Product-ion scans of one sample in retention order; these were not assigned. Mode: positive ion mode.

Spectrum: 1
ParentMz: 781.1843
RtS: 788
x: [223.0640,266.9991,281.0506,282.0519,341.0173,342.0178,355.0694,356.0702,357.0673,781.1862]
abundance: [6,8,15,5,15,7,29,13,10,100]

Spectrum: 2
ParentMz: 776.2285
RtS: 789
x: [223.0643,266.9987,281.0514,282.0515,341.0176,342.0175,355.0694,356.0700,357.0670,429.0878]
abundance: [23,27,46,10,42,13,100,27,15,12]

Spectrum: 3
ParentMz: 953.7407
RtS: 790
x: [200.9543,226.9516,297.2968,298.3033,311.3122,431.2810,445.3327,529.4250,530.4301,953.7443]
abundance: [3,5,3,2,2,2,2,2,2,100]

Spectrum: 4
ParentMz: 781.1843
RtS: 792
x: [223.0637,266.9994,281.0504,341.0176,342.0169,343.0159,355.0683,356.0708,357.0672,781.1857]
abundance: [12,12,21,20,10,11,36,20,11,100]

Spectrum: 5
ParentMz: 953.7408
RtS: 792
x: [179.0026,193.0536,200.9533,226.9511,277.1462,297.2966,311.3105,445.3369,529.4246,953.7435]
abundance: [2,3,2,4,2,5,2,4,2,100]

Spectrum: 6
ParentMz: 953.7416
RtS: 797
x: [193.0546,226.9529,297.2985,298.2988,311.3129,315.3064,329.3221,529.4251,530.4291,953.7429]
abundance: [2,2,2,2,2,1,2,2,2,100]

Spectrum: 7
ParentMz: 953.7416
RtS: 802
x: [193.0534,200.9525,226.9510,297.2963,298.2986,311.3111,431.2814,445.3333,529.4289,953.7436]
abundance: [1,2,2,3,1,2,2,2,2,100]

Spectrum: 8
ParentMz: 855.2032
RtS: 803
x: [223.0638,266.9998,281.0512,341.0176,342.0177,343.0155,355.0693,356.0702,357.0675,855.2050]
abundance: [6,10,13,14,6,6,34,15,10,100]

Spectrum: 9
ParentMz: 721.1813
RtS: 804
x: [237.0796,238.0799,266.9987,281.0500,341.0168,342.0174,355.0692,356.0701,357.0670,721.1830]
abundance: [19,9,12,11,20,13,24,15,13,100]

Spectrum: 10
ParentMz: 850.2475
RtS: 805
x: [223.0640,266.9992,281.0508,341.0172,342.0179,355.0691,356.0694,357.0672,371.0994,429.0873]
abundance: [12,22,32,41,12,100,30,16,11,13]

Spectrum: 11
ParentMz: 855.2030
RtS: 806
x: [223.0640,266.9988,281.0507,282.0520,341.0169,342.0174,355.0691,356.0693,357.0679,855.2043]
abundance: [8,11,14,6,13,8,41,19,13,100]

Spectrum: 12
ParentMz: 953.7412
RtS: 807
x: [158.9653,226.9516,297.3002,298.3024,311.3119,312.3136,530.4277,697.6175,951.7339,953.7443]
abundance: [2,4,3,1,3,2,2,2,1,100]

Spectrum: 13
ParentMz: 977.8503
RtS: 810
x: [200.9529,226.9514,572.8676,937.8602,938.8637,939.8646,940.8629,977.8521]
abundance: [2,5,2,2,4,4,2,100]

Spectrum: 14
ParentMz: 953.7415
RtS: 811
x: [179.0020,226.9511,277.1449,297.2981,311.3144,312.3149,445.3307,529.4277,949.8176,953.7436]
abundance: [1,3,1,2,2,1,2,3,1,100]

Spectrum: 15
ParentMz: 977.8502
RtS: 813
x: [158.9673,200.9545,226.9521,937.8578,938.8680,939.8608,977.8531]
abundance: [3,3,3,3,2,2,100]

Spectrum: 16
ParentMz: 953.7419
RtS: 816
x: [158.9665,200.9532,226.9522,297.2969,298.2995,311.3127,445.3365,529.4265,530.4295,953.7446]
abundance: [2,1,4,2,2,1,2,2,1,100]

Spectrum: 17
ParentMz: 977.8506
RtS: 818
x: [158.9654,200.9533,226.9512,640.8586,937.8602,938.8597,939.8636,941.8530,977.8522]
abundance: [2,2,4,2,3,4,4,2,100]

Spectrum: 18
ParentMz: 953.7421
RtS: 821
x: [179.0014,200.9532,226.9519,297.2969,355.0704,529.4253,530.4277,541.1230,615.1405,953.7449]
abundance: [2,2,2,3,1,1,2,1,1,100]

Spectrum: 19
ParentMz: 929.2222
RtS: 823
x: [223.0645,266.9992,281.0511,341.0174,342.0176,355.0694,356.0697,357.0672,429.0880,929.2236]
abundance: [8,10,15,20,9,45,20,15,9,100]

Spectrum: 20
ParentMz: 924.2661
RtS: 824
x: [223.0638,266.9987,281.0511,341.0172,342.0180,355.0693,356.0699,357.0673,371.1000,429.0881]
abundance: [10,26,25,41,14,100,29,16,18,21]

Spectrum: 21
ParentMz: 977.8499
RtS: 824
x: [200.9524,226.9512,937.8632,938.8613,939.8614,973.2343,974.2322,975.2311,976.2269,977.8530]
abundance: [3,6,3,4,2,9,11,8,6,100]

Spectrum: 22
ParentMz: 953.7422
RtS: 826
x: [200.9510,226.9513,297.2992,315.3097,371.3168,445.3344,529.4294,530.4314,697.6179,953.7440]
abundance: [2,2,2,1,2,2,1,2,2,100]

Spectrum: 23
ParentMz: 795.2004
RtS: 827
x: [237.0795,267.0000,281.0510,282.0513,341.0171,342.0173,355.0692,356.0703,357.0673,795.2017]
abundance: [27,12,25,9,26,10,34,22,10,100]

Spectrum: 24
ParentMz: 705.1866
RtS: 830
x: [223.0642,266.9983,281.0504,282.0518,341.0169,342.0168,355.0696,356.0701,357.0661,705.1873]
abundance: [10,20,19,10,19,15,34,33,23,100]

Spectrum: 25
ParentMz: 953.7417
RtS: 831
x: [158.9646,200.9547,226.9516,267.0354,297.2976,298.3008,312.3147,329.3214,529.4282,953.7431]
abundance: [2,1,3,2,4,2,1,1,1,100]

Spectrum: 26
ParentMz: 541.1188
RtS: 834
x: [147.0675,200.9532,221.0848,281.0515,282.0512,283.0492,326.9659,327.9653,328.9617,541.1197]
abundance: [10,3,3,19,10,12,4,4,3,100]

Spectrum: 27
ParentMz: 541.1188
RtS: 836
x: [147.0675,221.0847,281.0511,282.0516,283.0488,284.0495,326.9655,327.9661,328.9631,541.1201]
abundance: [5,2,16,11,9,2,3,2,3,100]

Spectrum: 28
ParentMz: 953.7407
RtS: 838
x: [158.9646,193.0542,200.9522,226.9522,267.0370,297.2973,298.3033,529.4273,530.4269,953.7438]
abundance: [2,1,1,2,1,3,2,1,2,100]

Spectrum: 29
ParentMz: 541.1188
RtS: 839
x: [147.0677,281.0507,282.0511,283.0490,284.0491,326.9658,327.9657,328.9630,417.0336,541.1196]
abundance: [6,21,15,10,3,3,3,4,3,100]

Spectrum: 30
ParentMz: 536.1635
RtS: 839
x: [147.0680,221.0852,281.0512,282.0517,283.0487,299.0616,326.9658,327.9660,341.0177,415.0361]
abundance: [23,9,100,25,11,10,23,7,10,10]

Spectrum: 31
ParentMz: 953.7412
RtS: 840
x: [158.9664,200.9524,226.9519,277.1477,297.2965,529.4266,530.4298,891.3506,951.8256,953.7433]
abundance: [1,2,2,1,2,3,2,2,1,100]

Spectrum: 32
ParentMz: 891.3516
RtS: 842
x: [147.0680,158.9668,221.0831,226.9517,415.1440,460.9497,534.9758,783.6874,784.6879,891.3533]
abundance: [2,2,2,2,4,1,2,3,3,100]

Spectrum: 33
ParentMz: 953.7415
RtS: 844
x: [158.9659,179.0013,200.9519,226.9527,297.2959,298.2999,311.3120,445.3343,529.4260,953.7438]
abundance: [1,2,2,1,3,2,2,1,3,100]

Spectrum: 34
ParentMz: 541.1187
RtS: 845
x: [147.0677,200.9532,281.0513,282.0516,283.0479,299.0622,326.9654,328.9641,343.0133,541.1195]
abundance: [6,18,20,17,16,7,6,9,6,100]

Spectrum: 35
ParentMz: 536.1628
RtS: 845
x: [147.0675,207.0343,221.0846,281.0508,282.0509,283.0491,299.0617,326.9646,341.0182,415.0363]
abundance: [28,9,13,100,27,15,14,21,10,19]

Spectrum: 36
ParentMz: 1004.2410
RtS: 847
x: [266.9995,281.0504,341.0178,342.0181,343.0153,355.0697,356.0701,357.0666,429.0881,1004.2427]
abundance: [14,25,26,14,15,62,36,26,14,100]

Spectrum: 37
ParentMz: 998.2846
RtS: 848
x: [266.9992,281.0513,341.0175,342.0180,355.0695,356.0702,357.0667,371.1010,429.0881,430.0890]
abundance: [18,36,47,12,100,32,16,21,28,12]

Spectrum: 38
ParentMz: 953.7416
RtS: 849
x: [193.0551,200.9524,226.9510,277.1476,297.2982,311.3116,529.4285,530.4302,698.6270,953.7440]
abundance: [2,2,3,2,1,2,1,2,1,100]

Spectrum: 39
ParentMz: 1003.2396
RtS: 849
x: [266.9986,281.0513,341.0179,342.0184,355.0694,356.0700,357.0671,371.1007,429.0883,1003.2424]
abundance: [24,39,43,16,91,39,28,19,22,100]

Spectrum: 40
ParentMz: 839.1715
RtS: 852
x: [147.0674,221.0859,281.0509,341.0186,355.0678,357.0663,534.9701,535.9731,536.9674,839.1731]
abundance: [11,12,7,4,5,7,13,5,5,100]

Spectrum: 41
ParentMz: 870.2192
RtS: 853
x: [237.0794,281.0512,283.0480,341.0181,342.0175,343.0153,355.0691,356.0701,357.0678,870.2214]
abundance: [20,13,9,13,11,9,28,23,21,100]

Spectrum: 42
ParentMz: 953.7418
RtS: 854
x: [179.0029,193.0540,200.9522,226.9512,277.1474,297.2970,311.3149,529.4267,530.4325,953.7433]
abundance: [1,2,3,2,1,2,2,3,2,100]

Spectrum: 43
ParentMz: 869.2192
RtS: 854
x: [237.0797,238.0808,266.9994,281.0512,341.0175,342.0181,355.0691,356.0699,357.0687,869.2206]
abundance: [25,7,12,17,24,9,45,23,13,100]

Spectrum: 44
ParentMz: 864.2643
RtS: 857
x: [221.0840,237.0799,266.9988,281.0504,341.0175,355.0689,356.0687,357.0673,371.1021,429.0870]
abundance: [13,46,21,40,36,100,38,22,14,18]

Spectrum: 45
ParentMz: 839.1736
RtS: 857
x: [147.0675,267.0001,281.0513,282.0516,283.0497,341.0175,355.0688,356.0711,357.0687,839.1733]
abundance: [10,11,15,9,9,10,31,12,15,100]

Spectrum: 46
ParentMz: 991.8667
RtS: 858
x: [158.9663,200.9502,221.0817,226.9514,281.0494,355.0679,429.0877,989.1888,990.1909,991.8680]
abundance: [8,5,7,9,5,8,6,27,22,100]

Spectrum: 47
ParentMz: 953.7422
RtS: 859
x: [179.0029,193.0547,200.9535,226.9512,297.2976,311.3132,315.3086,529.4285,530.4326,953.7450]
abundance: [2,2,2,1,1,2,1,2,2,100]

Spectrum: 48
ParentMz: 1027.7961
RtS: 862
x: [200.9561,221.0891,226.9514,249.0775,297.2944,1025.7996,1027.7976]
abundance: [7,6,10,5,5,61,100]

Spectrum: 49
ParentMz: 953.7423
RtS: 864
x: [179.0012,193.0539,226.9512,277.1454,297.2965,445.3306,529.4263,530.4313,951.8577,953.7444]
abundance: [2,1,3,2,2,1,2,3,1,100]

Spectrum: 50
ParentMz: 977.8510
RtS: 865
x: [226.9523,937.8560,938.8621,939.8663,940.8582,977.8525]
abundance: [3,3,3,2,1,100]

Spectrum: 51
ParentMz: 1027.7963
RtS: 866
x: [200.9523,226.9528,297.2984,298.3018,1023.8563,1025.8016,1027.7988]
abundance: [4,12,6,4,4,63,100]

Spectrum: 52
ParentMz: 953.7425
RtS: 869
x: [179.0025,193.0542,297.2967,311.3124,445.3351,446.3360,529.4302,530.4258,603.4805,953.7444]
abundance: [2,1,2,3,2,1,3,2,1,100]

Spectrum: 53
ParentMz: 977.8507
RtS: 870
x: [200.9534,226.9509,938.8610,974.1606,977.8531]
abundance: [2,3,2,2,100]

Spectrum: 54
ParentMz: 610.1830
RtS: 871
x: [147.0680,221.0853,266.9998,268.0000,281.0517,282.0521,355.0702,356.0704,357.0679,400.9845]
abundance: [12,49,59,10,43,8,100,26,14,19]

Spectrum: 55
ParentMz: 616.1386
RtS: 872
x: [221.0851,266.9994,267.9998,268.9970,281.0514,283.0487,355.0696,356.0701,357.0679,616.1399]
abundance: [12,14,7,9,8,7,12,14,16,100]

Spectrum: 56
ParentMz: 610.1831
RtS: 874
x: [147.0679,221.0854,266.9996,267.9999,281.0517,326.9659,355.0701,356.0705,357.0680,400.9846]
abundance: [11,48,62,10,41,7,100,25,14,18]

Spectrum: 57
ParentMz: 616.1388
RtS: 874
x: [221.0849,266.9990,267.9997,268.9971,281.0514,283.0486,355.0695,356.0700,357.0673,616.1395]
abundance: [12,13,8,10,8,7,13,15,18,100]

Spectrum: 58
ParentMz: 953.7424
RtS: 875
x: [179.0013,193.0545,200.9526,226.9513,297.2968,311.3124,312.3130,329.3242,530.4277,953.7451]
abundance: [1,2,1,2,3,1,1,1,2,100]

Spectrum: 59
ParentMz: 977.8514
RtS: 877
x: [200.9539,226.9512,937.8611,938.8638,974.1580,977.8524]
abundance: [2,3,2,2,2,100]

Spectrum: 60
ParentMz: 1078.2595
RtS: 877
x: [281.0510,341.0167,342.0178,355.0694,356.0698,357.0671,371.1009,429.0879,430.0882,1078.2622]
abundance: [36,42,20,100,42,29,24,24,18,85]

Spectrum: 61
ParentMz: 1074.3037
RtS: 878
x: [266.9991,281.0515,341.0178,342.0182,355.0696,356.0700,357.0673,371.1005,429.0886,430.0886]
abundance: [22,33,45,12,100,34,21,27,27,12]

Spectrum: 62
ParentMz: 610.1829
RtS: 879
x: [147.0683,221.0852,266.9992,267.9996,281.0514,285.0094,355.0699,356.0705,357.0674,400.9847]
abundance: [14,49,64,12,52,9,100,27,16,20]

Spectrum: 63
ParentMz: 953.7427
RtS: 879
x: [179.0020,226.9520,297.2964,298.3010,311.3123,445.3317,529.4301,531.4283,546.8674,953.7447]
abundance: [2,2,3,1,2,1,2,1,1,100]

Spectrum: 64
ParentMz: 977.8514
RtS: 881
x: [226.9513,937.8619,938.8655,939.8660,975.1602,976.1572,977.8536]
abundance: [2,2,2,3,2,2,100]

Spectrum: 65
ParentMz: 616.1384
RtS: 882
x: [147.0669,221.0859,266.9988,268.9966,281.0508,355.0703,356.0694,357.0671,358.0665,616.1394]
abundance: [8,12,11,10,9,9,16,22,8,100]

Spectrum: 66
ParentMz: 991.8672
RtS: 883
x: [158.9650,226.9515,938.8621,940.8598,991.8692]
abundance: [8,7,4,4,100]

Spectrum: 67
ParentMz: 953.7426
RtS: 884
x: [200.9536,226.9521,253.0206,297.2973,298.2992,311.3126,445.3334,529.4258,530.4300,953.7446]
abundance: [2,1,1,3,2,4,2,1,2,100]

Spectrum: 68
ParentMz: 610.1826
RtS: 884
x: [147.0677,221.0847,266.9992,267.9995,281.0511,326.9655,355.0698,356.0695,357.0676,400.9843]
abundance: [16,50,58,13,43,12,100,26,16,20]

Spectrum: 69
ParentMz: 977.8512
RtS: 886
x: [179.0039,200.9527,226.9510,937.8507,938.8681,939.8561,974.1595,975.1568,976.1622,977.8528]
abundance: [1,3,2,2,2,2,2,2,3,100]

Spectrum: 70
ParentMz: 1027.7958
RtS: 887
x: [200.9520,226.9537,297.2974,1021.8458,1022.8613,1023.8614,1025.8016,1027.7999]
abundance: [4,5,6,4,4,5,70,100]

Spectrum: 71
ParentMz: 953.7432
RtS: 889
x: [179.0020,193.0537,226.9530,297.2982,311.3126,445.3331,529.4288,948.2422,950.2319,953.7449]
abundance: [2,2,2,2,2,2,2,2,2,100]

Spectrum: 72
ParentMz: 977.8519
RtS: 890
x: [200.9533,226.9523,937.8599,938.8601,940.8563,974.1576,975.1595,977.8528]
abundance: [2,4,2,5,1,2,1,100]

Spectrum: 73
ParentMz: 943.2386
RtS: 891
x: [237.0800,266.9994,281.0515,341.0179,355.0702,356.0707,357.0670,429.0880,430.0889,943.2402]
abundance: [50,24,22,45,75,36,34,20,20,100]

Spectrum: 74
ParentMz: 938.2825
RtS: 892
x: [237.0797,266.9995,281.0511,282.0516,341.0171,342.0180,355.0694,356.0706,371.1005,429.0887]
abundance: [52,24,42,14,49,18,100,33,15,28]

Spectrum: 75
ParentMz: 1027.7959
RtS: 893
x: [158.9649,226.9524,1022.8553,1023.8591,1025.8030,1027.7988]
abundance: [5,6,4,5,59,100]

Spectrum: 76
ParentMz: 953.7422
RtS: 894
x: [179.0012,193.0176,277.1460,297.2966,312.3154,315.3068,529.4278,530.4310,698.6173,953.7442]
abundance: [1,2,1,5,1,2,2,2,2,100]

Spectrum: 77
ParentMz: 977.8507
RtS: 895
x: [200.9528,226.9539,937.8610,938.8633,939.8597,940.8694,975.1451,977.8536]
abundance: [3,3,2,2,1,1,2,100]

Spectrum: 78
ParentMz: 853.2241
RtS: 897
x: [266.9987,281.0508,341.0162,342.0186,343.0128,355.0696,356.0701,357.0668,429.0857,853.2253]
abundance: [19,27,32,14,10,69,35,26,11,100]

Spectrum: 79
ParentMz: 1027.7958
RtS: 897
x: [158.9648,200.9527,226.9517,297.2983,1025.8031,1027.7993]
abundance: [4,10,11,5,60,100]

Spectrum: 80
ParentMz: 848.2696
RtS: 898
x: [266.9996,281.0512,341.0182,342.0186,343.0167,355.0692,356.0699,357.0681,371.1001,429.0890]
abundance: [31,37,39,11,13,100,33,13,16,23]

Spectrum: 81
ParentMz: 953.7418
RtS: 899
x: [179.0015,193.0535,200.9531,297.2966,298.2988,311.3141,329.3234,529.4274,530.4308,953.7443]
abundance: [2,2,2,6,2,2,1,1,2,100]

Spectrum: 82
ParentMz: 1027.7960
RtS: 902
x: [158.9662,200.9536,226.9530,603.4810,1023.8607,1025.8002,1027.7990]
abundance: [5,6,4,4,4,51,100]

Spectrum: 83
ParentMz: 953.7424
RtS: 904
x: [193.0544,200.9532,267.0353,297.2973,298.2995,311.3121,315.3059,529.4269,530.4317,953.7449]
abundance: [1,2,1,4,1,2,2,2,2,100]

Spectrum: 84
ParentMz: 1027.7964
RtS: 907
x: [200.9522,226.9525,297.2975,1022.8663,1025.8029,1027.7985]
abundance: [11,7,6,6,49,100]

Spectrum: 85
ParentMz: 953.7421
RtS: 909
x: [179.0035,193.0547,200.9517,297.2981,298.3003,311.3120,312.3145,529.4263,697.6161,953.7455]
abundance: [2,2,2,3,2,2,2,2,2,100]

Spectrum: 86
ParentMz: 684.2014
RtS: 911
x: [147.0677,207.0331,221.0851,266.9992,281.0511,341.0176,342.0180,343.0155,355.0694,429.0877]
abundance: [12,25,29,17,17,100,24,15,34,19]

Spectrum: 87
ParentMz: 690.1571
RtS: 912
x: [207.0331,221.0848,266.9990,341.0177,342.0178,343.0157,344.0160,355.0698,357.0678,690.1587]
abundance: [6,7,4,17,13,17,5,5,6,100]

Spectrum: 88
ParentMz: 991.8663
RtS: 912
x: [158.9653,200.9534,226.9532,991.8669]
abundance: [4,9,6,100]

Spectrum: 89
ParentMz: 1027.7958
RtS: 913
x: [200.9509,226.9528,1023.8673,1025.8013,1027.7985]
abundance: [7,5,5,49,100]

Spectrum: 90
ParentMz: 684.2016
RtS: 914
x: [147.0677,207.0333,221.0850,266.9993,281.0511,341.0177,342.0179,343.0154,355.0696,429.0879]
abundance: [12,23,32,16,15,100,26,12,34,21]

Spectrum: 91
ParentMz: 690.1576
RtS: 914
x: [207.0328,221.0849,341.0175,342.0178,343.0150,344.0157,355.0688,356.0698,357.0673,690.1583]
abundance: [6,8,17,12,17,5,5,5,6,100]

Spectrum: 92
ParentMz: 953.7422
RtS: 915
x: [158.9673,200.9528,226.9512,237.0789,297.2967,298.3009,445.3345,529.4280,530.4280,953.7437]
abundance: [2,3,2,2,2,2,2,2,1,100]

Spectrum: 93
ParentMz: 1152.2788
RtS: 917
x: [266.9991,281.0507,341.0172,355.0695,356.0699,357.0674,371.1006,429.0882,430.0884,1152.2806]
abundance: [17,37,37,100,39,34,36,34,18,85]

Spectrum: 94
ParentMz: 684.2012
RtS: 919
x: [147.0678,207.0331,221.0849,266.9993,281.0509,341.0176,342.0179,343.0153,355.0696,429.0877]
abundance: [12,25,33,19,16,100,30,16,34,23]

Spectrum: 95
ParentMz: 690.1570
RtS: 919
x: [207.0333,221.0849,341.0166,342.0180,343.0150,344.0151,355.0681,356.0692,357.0665,690.1575]
abundance: [7,7,17,14,18,8,6,6,8,100]

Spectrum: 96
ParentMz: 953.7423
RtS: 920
x: [200.9521,226.9520,297.2959,311.3131,445.3314,529.4272,530.4254,531.4296,698.6185,953.7436]
abundance: [1,1,5,3,1,2,1,1,1,100]

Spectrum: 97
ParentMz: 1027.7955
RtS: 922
x: [200.9521,226.9505,249.0778,1025.7998,1027.8002]
abundance: [5,9,4,45,100]

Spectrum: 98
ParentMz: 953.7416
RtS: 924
x: [200.9543,226.9532,277.1466,297.2981,298.3008,311.3129,445.3318,529.4286,531.4276,953.7437]
abundance: [2,2,2,3,2,3,3,3,2,100]

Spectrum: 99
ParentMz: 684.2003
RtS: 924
x: [207.0334,221.0847,266.9992,281.0514,341.0173,342.0175,343.0153,355.0695,400.9835,429.0873]
abundance: [27,35,22,21,100,33,20,48,15,18]

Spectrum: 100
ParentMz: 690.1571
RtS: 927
x: [207.0330,221.0867,266.9996,341.0164,342.0177,343.0147,344.0149,355.0698,357.0684,690.1580]
abundance: [8,10,7,16,15,21,6,10,6,100]

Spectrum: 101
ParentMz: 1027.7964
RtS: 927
x: [200.9520,226.9531,1022.8639,1023.8546,1025.8036,1027.7980]
abundance: [11,9,5,7,69,100]

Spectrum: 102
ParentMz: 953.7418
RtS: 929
x: [193.0550,226.9512,263.0916,267.0361,297.2974,311.3114,312.3141,529.4268,530.4256,953.7443]
abundance: [2,2,1,1,3,3,1,3,2,100]

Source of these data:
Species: Streptomyces
Mass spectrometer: Bruker maXis ESI Quadrupole TOF
Study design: Extracts of many Streptomyces strains, mostly insect-associated, were profiled by untargeted LC-MS metabolomics to compare chemical diversity. Each run is a different strain grown on agar, so the design is a strain survey without defined replicate groups.
Extract: methanol, solid phase extraction
Material: agar culture extract
Medium: YPM agar
